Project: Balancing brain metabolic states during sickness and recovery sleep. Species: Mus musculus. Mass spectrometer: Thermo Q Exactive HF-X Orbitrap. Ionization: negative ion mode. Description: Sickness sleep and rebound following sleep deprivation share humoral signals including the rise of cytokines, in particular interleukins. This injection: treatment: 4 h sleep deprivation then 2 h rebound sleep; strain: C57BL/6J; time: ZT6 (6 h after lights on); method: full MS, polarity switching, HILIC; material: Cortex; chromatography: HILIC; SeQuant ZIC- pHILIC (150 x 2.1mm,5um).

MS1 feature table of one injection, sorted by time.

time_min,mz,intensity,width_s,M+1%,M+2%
11.47,84.0090,1.6e6,16,-,-
11.47,129.0192,7.2e5,12,-,-
11.47,191.0146,6.7e5,6,-,-
11.47,191.0405,6.4e5,12,-,-
11.47,191.0131,3.2e5,10,-,-
11.49,73.0294,2.2e6,54,-,-
11.50,168.9907,3.5e6,4,13,-
11.52,174.9750,3.1e6,7,-,-
11.52,112.9855,5.3e5,18,-,-
11.52,394.8371,4.9e5,28,-,-
11.52,612.7584,3.9e5,10,-,-
11.52,135.0451,3.9e5,19,-,-
11.54,352.8997,8.0e5,50,-,-
11.54,305.8753,6.8e5,12,30,-
11.54,690.9176,5.4e5,9,-,-
11.54,175.6327,4.2e5,9,-,-
11.56,514.9526,2.4e6,8,8,-
11.56,217.8932,5.1e5,7,-,-
11.56,326.8453,3.8e5,11,-,-
11.56,306.8756,3.0e5,7,-,-
11.56,259.0224,2.9e5,8,-,-
11.58,91.0220,4.5e6,6,-,-
11.58,205.0352,2.8e6,8,6,-
11.58,490.8635,3.4e5,8,-,-
11.60,138.0195,3.5e6,26,-,-
11.60,156.9422,9.4e5,13,-,-
11.62,115.0763,4.5e6,9,-,-
11.62,314.8995,3.6e6,9,-,-
11.64,129.0920,2.4e6,15,-,-
11.67,96.9695,3.1e6,9,-,-
11.69,101.0607,4.0e6,8,-,-
11.69,174.9757,2.6e6,7,-,-
11.69,264.9519,6.4e5,8,-,-
11.69,86.9812,3.0e5,7,-,-
11.71,368.9992,4.6e5,9,-,-
11.73,138.0195,3.8e6,7,-,-
11.73,96.9695,2.9e6,4,-,-
11.73,174.9372,2.4e6,6,-,-
11.73,174.9741,2.0e6,6,-,-
11.73,84.0090,1.6e6,18,6,-
11.73,230.5296,9.3e5,8,19,-
11.73,462.0669,5.0e5,9,-,-
11.73,528.8640,3.9e5,74,-,-
11.75,176.9606,4.4e6,32,-,-
11.75,121.0294,4.1e6,10,-,-
11.75,143.1076,3.2e6,6,-,-
11.75,174.9523,2.8e6,20,-,-
11.75,176.9357,2.2e6,38,-,-
11.75,174.9636,8.7e5,16,-,-
11.75,254.9230,5.2e5,22,-,-
11.75,173.0092,3.8e5,9,-,-
11.75,227.2016,3.3e5,56,-,-
11.77,156.9305,7.5e5,6,-,-
11.77,350.9101,6.2e5,11,-,-
11.78,96.9695,2.8e6,7,-,-
11.82,432.8661,1.3e6,18,-,-
11.82,147.9375,3.1e5,9,-,-
11.82,454.8358,3.1e5,18,-,-
11.84,256.9023,4.4e6,22,-,-
11.84,121.0294,3.9e6,16,-,-
11.84,87.0451,3.3e6,39,-,-
11.84,219.1753,3.1e6,99,-,-
11.84,129.0920,2.3e6,8,-,-
11.84,174.9371,2.3e6,6,-,-
11.86,174.9990,4.1e5,43,-,-
11.88,143.1076,3.4e6,10,-,-
11.88,174.9732,1.1e6,7,-,-
11.88,296.8821,7.2e5,18,-,-
11.88,278.8716,3.5e5,19,-,-
11.90,101.0607,4.4e6,11,-,-
11.90,96.9695,2.7e6,26,-,-
11.90,174.9379,2.5e6,4,-,-
11.90,354.8792,6.2e5,41,-,-
11.90,133.0141,4.2e5,37,-,-
11.91,129.0920,2.5e6,4,-,-
11.91,176.9358,2.0e6,52,-,-
11.91,332.9101,1.3e6,111,-,-
11.91,174.9624,1.2e6,21,-,-
11.93,157.1232,4.3e6,15,-,-
11.95,138.0196,3.8e6,6,-,-
11.95,96.9695,2.2e6,4,-,-
11.97,129.0920,2.6e6,3,-,-
11.97,521.9834,4.3e5,10,-,-
11.99,338.9886,2.4e6,8,8,-
11.99,129.0192,9.0e5,11,-,-
11.99,514.9527,7.0e5,9,-,-
12.01,96.9696,2.0e6,7,-,-
12.01,168.9908,1.4e6,8,-,-
12.01,350.9081,5.9e5,39,-,-
12.03,93.0345,3.8e6,10,-,-
12.03,73.0294,2.0e6,6,-,-
12.03,334.8894,5.2e5,41,-,-
12.03,173.0092,3.3e5,8,-,-
12.05,115.0763,4.6e6,10,-,-
12.05,156.9299,6.5e5,9,-,-
12.05,237.0074,6.1e5,8,-,-
12.08,121.0294,3.9e6,7,-,-
12.08,129.0920,2.5e6,8,-,-
12.08,174.9984,3.1e5,10,-,-
12.10,73.0294,1.9e6,15,-,-
